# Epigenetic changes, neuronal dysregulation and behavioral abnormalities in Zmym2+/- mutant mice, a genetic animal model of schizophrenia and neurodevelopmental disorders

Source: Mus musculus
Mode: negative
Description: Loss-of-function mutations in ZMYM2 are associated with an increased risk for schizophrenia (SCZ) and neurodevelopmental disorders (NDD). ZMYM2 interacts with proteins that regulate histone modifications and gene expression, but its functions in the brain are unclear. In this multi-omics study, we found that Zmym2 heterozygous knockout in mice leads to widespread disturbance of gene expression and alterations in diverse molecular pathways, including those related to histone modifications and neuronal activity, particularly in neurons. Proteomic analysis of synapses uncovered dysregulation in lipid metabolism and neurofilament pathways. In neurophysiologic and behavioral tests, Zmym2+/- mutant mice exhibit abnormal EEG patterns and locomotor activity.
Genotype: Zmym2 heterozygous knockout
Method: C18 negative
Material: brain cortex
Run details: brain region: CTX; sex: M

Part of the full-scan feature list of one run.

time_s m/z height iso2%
919 146.966 1.5e6 -
919 149.975 3.2e5 -
919 110.007 1.9e6 -
921 118.927 1.2e6 -
921 131.036 1.2e6 -
921 130.041 5.4e5 -
921 157.052 4.9e5 -
921 149.976 4.3e5 -
921 150.007 3.1e5 -
921 110.008 1.8e6 -
921 107.036 1.7e6 -
921 331.264 1.2e6 -
921 116.924 4.3e5 -
921 149.982 3.6e5 -
921 83.025 7.5e5 -
922 107.036 2.6e6 -
922 145.052 7.2e5 -
922 133.052 5.9e5 -
922 90.009 5.1e5 -
922 92.025 3.3e5 -
923 212.075 3.0e6 4
923 131.036 1.4e6 -
923 149.988 8.8e5 -
923 130.041 6.1e5 -
923 157.052 4.9e5 -
923 172.062 4.1e5 -
923 171.067 3.1e5 -
924 118.927 1.1e6 -
924 134.895 3.0e6 -
926 149.989 1.2e6 -
926 109.000 3.6e5 -
926 118.927 1.4e6 -
926 146.966 1.2e6 -
926 99.926 5.5e5 -
926 116.924 5.0e5 -
926 116.924 3.6e5 -
926 131.036 1.1e6 -
926 130.041 4.8e5 -
926 157.052 4.0e5 -
926 172.062 3.7e5 -
927 212.075 2.9e6 -
928 149.986 5.2e5 -
928 110.007 2.0e6 -
928 118.927 1.3e6 -
928 149.989 8.6e5 -
928 150.011 4.9e5 -
929 136.891 2.6e6 -
929 99.926 4.4e5 -
929 133.999 2.5e6 -
929 149.976 5.1e5 -
929 192.944 3.5e5 -
929 149.988 1.2e6 -
929 250.940 3.3e5 -
930 118.927 1.1e6 -
930 109.000 4.4e5 -
930 149.974 3.9e5 -
930 116.925 3.3e5 -
930 124.004 3.1e5 -
931 131.036 1.3e6 -
931 145.052 1.1e6 -
931 172.062 5.6e5 -
931 83.025 5.5e5 -
931 133.052 4.9e5 -
931 130.041 3.9e5 -
931 150.013 3.7e5 -
932 212.075 3.0e6 -
932 150.991 2.1e6 -
932 109.001 3.2e5 -
934 149.989 1.5e6 -
934 150.013 4.6e5 -
935 150.008 4.3e5 -
935 212.075 1.7e6 -
935 118.927 1.0e6 -
935 131.036 8.4e5 -
935 157.052 3.3e5 -
935 116.921 3.1e5 -
936 107.036 1.9e6 -
936 135.895 9.9e5 -
936 145.052 4.6e5 -
936 149.988 1.4e6 -
936 150.015 4.6e5 -
936 116.923 3.1e5 -
937 149.974 3.3e5 -
937 146.011 2.8e6 -
938 212.075 1.1e6 -
938 107.036 7.6e5 -
938 140.986 3.5e5 -
938 110.007 2.7e6 -
938 124.971 5.6e5 -
938 283.137 4.6e5 -
938 109.001 4.2e5 -
938 116.925 3.5e5 -
938 116.924 3.3e5 -
938 109.000 4.2e5 -
939 150.009 3.9e5 -
939 149.988 1.3e6 -
939 149.977 4.1e5 -
940 212.075 2.3e6 -
941 107.036 2.9e6 -
941 110.001 4.7e5 -
942 135.895 1.7e6 -
942 149.975 6.9e5 -
942 131.036 2.4e6 -
942 145.052 1.3e6 -
942 149.999 1.1e6 -
942 133.052 9.6e5 -
942 172.062 7.7e5 -
942 130.041 6.7e5 -
942 90.009 6.1e5 -
942 186.078 5.1e5 -
942 116.025 5.1e5 -
942 121.052 4.2e5 -
942 83.025 4.1e5 -
942 120.057 3.4e5 -
942 213.089 3.3e5 -
942 109.007 3.6e5 -
943 149.981 4.9e5 -
943 135.894 2.0e6 -
943 149.989 1.6e6 -
944 821.565 1.6e6 11
944 795.550 5.8e5 -
944 116.921 3.1e5 -
944 107.036 1.7e6 -
944 150.010 6.9e5 -
944 149.975 6.8e5 -
944 79.957 4.5e5 -
945 135.895 2.3e6 -
945 212.075 1.9e6 -
945 110.007 2.9e6 -
945 133.999 2.6e6 -
945 149.988 1.8e6 -
945 109.000 5.1e5 -
946 94.004 3.6e5 -
946 150.006 4.3e5 -
946 135.895 2.6e6 -
946 131.036 3.7e5 -
946 243.899 3.5e5 -
947 150.012 6.2e5 -
947 134.976 3.7e5 -
948 212.075 1.3e6 -
948 107.036 1.2e6 -
948 150.011 4.0e5 -
949 115.921 3.0e6 -
949 188.986 6.6e5 -
950 107.036 1.7e6 -
950 90.009 5.0e5 -
950 133.052 4.3e5 -
950 145.052 3.1e5 -
951 131.036 9.0e5 -
951 149.975 8.3e5 -
951 150.010 5.3e5 -
951 150.014 4.1e5 -
951 212.075 2.8e6 -
951 149.988 1.8e6 -
951 99.926 4.6e5 -
952 109.001 5.1e5 -
952 149.982 4.0e5 -
952 150.011 6.1e5 -
953 212.075 2.9e6 -
953 133.999 2.6e6 -
953 131.036 8.8e5 -
953 149.988 2.1e6 -
953 187.974 7.4e5 -
953 277.184 4.5e5 -
953 149.944 3.3e5 -
954 134.890 3.1e5 -
954 107.036 1.7e6 -
954 212.075 9.9e5 -
954 90.009 9.5e5 -
954 131.036 5.9e5 -
954 134.900 4.4e5 -
954 99.926 4.3e5 -
954 96.960 4.0e5 -
955 150.014 6.6e5 -
955 146.976 6.2e5 -
955 149.989 2.0e6 -
955 162.970 1.7e6 -
955 220.976 1.5e6 -
955 109.001 5.3e5 -
955 188.966 4.9e5 -
955 99.926 4.9e5 -
955 222.991 4.5e5 -
955 79.957 3.9e5 -
955 116.933 3.6e5 -
955 150.019 3.6e5 -
956 109.000 5.5e5 -
956 134.975 5.3e5 -
956 149.749 3.9e5 -
956 150.044 3.5e5 -
957 150.006 4.6e5 -
957 150.021 4.2e5 -
957 158.975 3.9e5 -
957 417.170 4.6e5 -
957 96.960 4.5e5 -
957 152.986 4.2e5 -
958 365.072 3.7e5 -
958 79.957 3.9e5 -
959 161.913 2.9e6 -
959 137.892 2.4e6 -
959 106.041 2.0e6 -
959 212.075 9.1e5 -
959 150.014 8.6e5 -
959 109.000 5.8e5 -
959 124.004 5.8e5 -
959 109.007 5.7e5 -
959 108.993 3.2e5 -
959 96.009 3.1e5 -
959 149.989 2.5e6 -
959 152.018 1.3e6 -
960 137.892 2.7e6 -
961 212.075 2.3e6 -
961 123.003 1.3e6 -
961 150.241 5.8e5 -
961 299.108 5.7e5 -
961 149.749 4.4e5 -
961 134.889 6.1e5 -
961 79.957 4.2e5 -
961 136.898 6.3e5 -
962 134.886 3.2e5 -
962 212.075 2.5e6 -
962 90.009 8.4e5 -
962 136.898 7.4e5 -
962 134.911 3.2e5 -
962 134.889 6.2e5 -
962 134.879 3.5e5 -
963 109.999 4.1e5 -
963 145.999 3.5e5 -
963 182.977 3.4e5 -
963 126.970 5.4e5 -
963 170.011 1.4e6 -
963 205.000 1.0e6 -
963 198.005 8.9e5 -
963 109.008 7.1e5 -
963 129.970 5.5e5 -
963 111.008 5.0e5 -
963 150.241 4.9e5 -
963 80.965 4.8e5 -
963 173.994 4.6e5 -
963 146.960 4.3e5 -
963 122.996 3.7e5 -
964 249.970 3.2e5 -
964 212.075 2.6e6 -
964 118.005 1.7e6 -
964 138.890 1.1e6 -
964 208.976 9.7e5 -
964 141.923 9.2e5 -
964 397.077 6.1e5 -
964 96.960 5.5e5 -
964 309.153 4.0e5 -
964 243.027 3.2e5 -
964 180.961 3.1e5 -
964 107.008 9.7e5 -
964 94.004 6.8e5 -
964 109.000 6.0e5 -
964 148.999 3.8e5 -
965 82.954 3.1e5 -
966 249.976 7.8e5 -
966 136.898 6.6e5 -
966 90.986 7.8e5 -
966 121.004 3.5e5 -
967 150.013 1.1e6 -
967 149.973 5.9e5 -
967 134.911 3.1e5 -
967 79.957 3.2e5 -
967 212.075 2.7e6 -
967 109.001 5.2e5 -
967 149.946 4.6e5 -
968 149.988 2.8e6 -
968 149.989 2.8e6 -
969 212.075 1.9e6 -
969 134.898 1.6e6 -
969 161.994 7.1e5 -
969 150.008 7.0e5 -
969 97.988 4.0e5 -
969 85.999 7.6e5 -
970 150.014 8.8e5 -
970 821.565 8.5e5 -
970 134.889 7.8e5 -
970 109.000 6.0e5 -
970 277.184 3.5e5 -
970 150.025 3.3e5 -
970 134.911 3.1e5 -
970 115.921 3.0e6 -
970 249.919 1.5e6 -
970 136.999 8.2e5 -
970 134.900 7.0e5 -
970 125.929 7.0e5 -
970 323.168 4.1e5 -
970 174.005 3.7e5 -
971 110.001 5.4e5 -
972 149.967 4.5e5 -
972 149.988 2.8e6 -
972 149.989 2.7e6 -
972 99.926 9.0e5 -
972 107.036 8.6e5 -
972 152.001 3.7e5 -
972 136.898 7.2e5 -
973 134.890 6.9e5 -
973 134.889 7.2e5 -
973 116.924 5.6e5 -
973 116.921 4.5e5 -
973 116.934 3.1e5 -
974 107.036 2.8e6 -
974 149.976 1.1e6 -
974 150.011 5.5e5 -
975 150.008 5.6e5 -
975 149.978 4.7e5 -
975 96.960 3.9e5 -
976 161.940 5.6e5 -
976 323.168 4.6e5 -
976 410.236 3.5e5 -
976 149.989 2.7e6 -
976 149.988 2.2e6 -
976 156.944 9.3e5 -
976 134.900 6.1e5 -
976 126.970 3.9e5 -
976 144.923 3.2e5 -
977 150.015 5.5e5 -
977 159.942 3.8e5 -
977 107.996 3.3e5 -
978 130.041 4.7e5 -
978 138.970 9.1e5 -
978 100.933 1.9e6 -
978 159.939 1.7e6 -
978 149.975 7.7e5 -
978 136.898 5.8e5 -
978 132.868 4.7e5 -
978 109.001 3.9e5 -
978 311.183 3.5e5 -
979 212.075 2.3e6 -
980 116.924 5.1e5 -
980 109.000 3.8e5 -
980 99.926 9.4e5 -
980 109.001 3.3e5 -
981 321.174 1.0e6 -
981 134.900 4.9e5 -
981 134.865 3.4e5 -
981 116.924 4.9e5 -
981 146.011 3.0e6 -
982 161.913 2.6e6 -
982 107.036 1.1e6 -
982 150.004 7.8e5 -
982 149.977 5.8e5 -
982 134.901 4.5e5 -
982 138.970 1.8e6 -
982 150.991 2.7e6 -
982 118.927 1.9e6 -
982 116.924 6.9e5 -
982 134.889 5.2e5 -
982 109.000 4.5e5 -
982 150.007 3.5e5 -
983 131.036 2.9e6 -
983 130.041 9.9e5 -
983 172.063 7.4e5 -
983 291.200 5.9e5 -
983 134.889 4.5e5 -
983 116.925 4.5e5 -
986 150.970 1.4e6 -
986 149.989 1.4e6 -
986 190.965 1.2e6 -
986 90.986 9.3e5 -
986 208.976 8.4e5 -
986 192.944 8.1e5 -
986 194.960 8.0e5 -
986 216.853 6.6e5 -
986 131.036 4.8e5 -
986 160.937 4.7e5 -
986 425.109 3.8e5 -
986 309.174 2.9e6 -
986 150.991 2.7e6 -
986 137.892 2.5e6 -
986 149.988 1.6e6 -
986 353.200 1.4e6 -
986 107.036 1.3e6 -
986 224.971 1.2e6 -
986 210.991 1.1e6 -
986 94.981 9.8e5 -
986 99.926 8.5e5 -
986 411.093 8.3e5 -
986 222.955 6.7e5 -
986 397.226 6.6e5 -
986 114.949 6.3e5 -
986 567.535 6.3e5 -
986 411.241 5.8e5 -
986 250.940 5.6e5 -
986 83.025 5.2e5 -
986 145.052 4.9e5 -
986 149.974 4.8e5 -
986 421.226 4.4e5 -
986 96.960 4.1e5 -
986 90.010 4.1e5 -
986 236.971 3.9e5 -
986 134.900 3.7e5 -
986 218.960 3.1e5 -
988 150.012 6.4e5 -
988 136.898 3.4e5 -
988 107.036 1.2e6 -
988 83.025 4.7e5 -
988 183.012 8.6e5 -
988 311.153 3.7e5 -
